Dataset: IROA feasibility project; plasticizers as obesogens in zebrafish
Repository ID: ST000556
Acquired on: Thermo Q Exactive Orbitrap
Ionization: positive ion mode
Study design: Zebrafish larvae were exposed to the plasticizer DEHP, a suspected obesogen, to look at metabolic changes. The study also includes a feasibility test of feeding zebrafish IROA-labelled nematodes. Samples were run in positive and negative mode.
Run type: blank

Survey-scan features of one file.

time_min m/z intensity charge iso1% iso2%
10.90 167.143 3.0e4 - - -
10.90 90.518 2.4e4 - - -
10.91 100.533 1.6e4 - - -
10.92 249.205 2.5e4 - - -
10.92 73.532 6.4e4 - - -
10.92 271.187 1.7e4 - - -
10.92 267.192 1.7e4 - - -
10.92 101.509 1.7e4 - - -
10.93 123.049 1.1e5 - - -
10.93 126.005 1.9e4 - - -
10.93 341.156 1.7e4 - - -
10.93 90.507 6.1e4 - - -
10.93 163.075 5.4e4 1 9 -
10.93 171.138 4.3e4 - - -
10.94 239.127 3.8e4 - - -
10.94 102.006 9.8e4 - - -
10.94 99.505 2.0e4 - - -
10.94 132.531 1.7e4 - - -
10.95 91.504 3.6e4 - - -
10.96 369.192 2.6e4 - - -
10.96 410.221 2.0e4 - - -
10.96 106.539 2.0e4 - - -
10.96 213.600 1.9e4 - - -
10.96 194.106 1.7e4 - - -
10.96 163.111 7.9e4 1 7 -
10.96 139.111 6.9e4 1 10 -
10.96 207.136 6.1e4 - - -
10.96 348.275 5.6e4 1 18 -
10.96 165.127 2.5e4 - - -
10.96 277.215 2.2e4 - - -
10.97 133.101 3.8e4 - - -
10.97 185.100 1.7e4 - - -
10.97 121.101 1.6e4 - - -
10.97 185.153 7.9e4 1 11 -
10.97 125.096 3.5e4 - - -
10.97 167.142 3.3e4 - - -
10.97 197.625 1.9e4 - - -
10.98 387.274 6.5e4 - - -
10.98 143.106 5.4e4 - - -
10.98 73.532 6.2e4 - - -
